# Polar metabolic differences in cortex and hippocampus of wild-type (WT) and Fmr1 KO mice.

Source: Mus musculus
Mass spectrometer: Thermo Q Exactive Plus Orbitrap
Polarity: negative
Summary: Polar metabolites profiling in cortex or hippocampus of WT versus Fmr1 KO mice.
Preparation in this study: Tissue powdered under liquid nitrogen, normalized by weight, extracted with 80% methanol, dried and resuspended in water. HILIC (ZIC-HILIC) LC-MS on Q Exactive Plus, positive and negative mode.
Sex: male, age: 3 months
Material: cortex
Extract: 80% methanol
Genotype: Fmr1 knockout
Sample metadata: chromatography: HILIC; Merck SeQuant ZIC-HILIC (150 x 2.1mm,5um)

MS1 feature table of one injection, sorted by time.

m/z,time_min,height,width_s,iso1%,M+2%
74.989,11.21,3.7e4,32,-,-
90.970,11.24,2.6e5,54,-,-
212.988,11.24,2.1e5,19,-,-
191.031,11.24,1.4e5,23,-,-
216.909,11.24,4.4e4,13,-,-
214.986,11.24,3.9e4,14,-,-
220.178,11.24,3.9e4,25,-,-
146.081,11.24,3.7e4,26,-,-
86.032,11.24,3.4e4,12,-,-
191.011,11.26,3.6e5,17,-,-
358.055,11.26,3.2e5,25,-,-
191.011,11.26,2.6e5,12,-,-
625.187,11.26,1.6e5,17,25,-
79.956,11.26,7.8e4,26,-,-
310.969,11.26,4.6e4,13,-,-
432.971,11.29,1.1e5,19,7,-
213.001,11.29,5.7e4,13,-,-
638.031,11.29,4.6e4,23,-,-
107.035,11.31,3.9e5,14,-,-
145.051,11.31,2.1e5,6,-,-
132.056,11.31,1.9e5,30,-,-
83.024,11.31,1.9e5,6,-,-
368.999,11.31,1.7e5,25,-,-
120.055,11.31,1.2e5,14,-,-
931.823,11.31,1.2e5,4,-,-
131.034,11.31,1.2e5,12,-,-
91.029,11.31,1.1e5,14,-,-
148.051,11.31,1.1e5,14,-,-
130.040,11.31,9.5e4,14,-,-
122.035,11.31,9.0e4,9,-,-
105.045,11.31,8.6e4,6,-,-
187.024,11.31,8.5e4,15,-,-
123.055,11.31,7.9e4,14,-,-
134.035,11.31,7.6e4,10,-,-
931.765,11.31,7.6e4,4,-,-
560.034,11.31,7.4e4,16,27,-
92.024,11.31,6.9e4,7,-,-
186.078,11.31,5.6e4,13,-,-
110.035,11.31,4.8e4,19,-,-
131.070,11.31,4.3e4,45,-,-
81.044,11.31,3.3e4,25,-,-
125.096,11.31,3.3e4,12,-,-
119.024,11.31,3.3e4,7,-,-
208.534,11.33,6.8e4,19,-,-
128.071,11.36,7.4e4,23,-,-
262.006,11.36,6.5e4,12,-,-
187.144,11.36,6.3e4,22,-,-
100.039,11.36,4.4e4,7,-,-
191.036,11.36,4.2e4,7,-,-
382.101,11.36,3.6e4,21,-,-
986.633,11.38,4.8e4,6,-,-
157.013,11.38,4.6e4,17,-,-
93.016,11.38,4.2e4,270,-,-
484.049,11.41,2.3e5,13,16,-
301.531,11.41,1.2e5,16,12,-
526.023,11.41,5.8e4,19,-,-
292.892,11.41,5.5e4,17,-,-
481.977,11.41,4.0e4,19,-,-
199.097,11.41,3.2e4,7,-,-
137.060,11.41,3.2e4,20,-,-
282.029,11.41,1.0e5,13,-,-
191.012,11.43,1.1e5,6,-,-
231.532,11.43,5.7e4,13,-,-
931.599,11.43,3.8e4,6,-,-
310.902,11.43,3.3e4,13,-,-
626.053,11.45,6.0e4,16,22,-
254.982,11.45,5.5e4,16,-,-
184.985,11.45,4.5e4,28,-,-
432.126,11.48,1.3e5,16,-,-
198.917,11.48,3.5e4,9,-,-
196.928,11.48,3.2e4,12,-,-
399.010,11.50,8.7e4,19,-,-
122.035,11.50,7.1e4,7,-,-
92.024,11.50,5.8e4,9,-,-
121.051,11.50,5.6e4,7,-,-
118.040,11.50,5.1e4,9,-,-
157.051,11.50,4.8e4,7,-,-
150.066,11.50,3.6e4,10,-,-
107.024,11.50,3.3e4,6,-,-
922.568,11.53,1.2e5,7,-,-
885.466,11.53,9.2e4,9,-,-
216.135,11.53,6.8e4,22,-,-
74.992,11.53,6.1e4,13,-,-
885.705,11.53,5.9e4,10,-,-
133.051,11.53,5.6e4,6,-,-
136.050,11.53,5.1e4,12,-,-
107.043,11.53,4.4e4,6,-,-
962.810,11.53,4.2e4,7,-,-
186.078,11.53,3.7e4,6,-,-
199.133,11.53,3.3e4,55,-,-
885.626,11.55,1.5e5,7,-,-
885.545,11.55,1.5e5,10,-,-
922.484,11.55,1.2e5,7,-,-
922.777,11.55,4.7e4,6,-,-
922.403,11.58,1.3e5,6,-,-
819.949,11.58,9.3e4,4,-,-
376.100,11.58,4.4e4,19,-,-
99.007,11.58,3.4e4,32,-,-
131.081,11.60,1.3e5,20,-,-
962.548,11.60,7.8e4,6,-,-
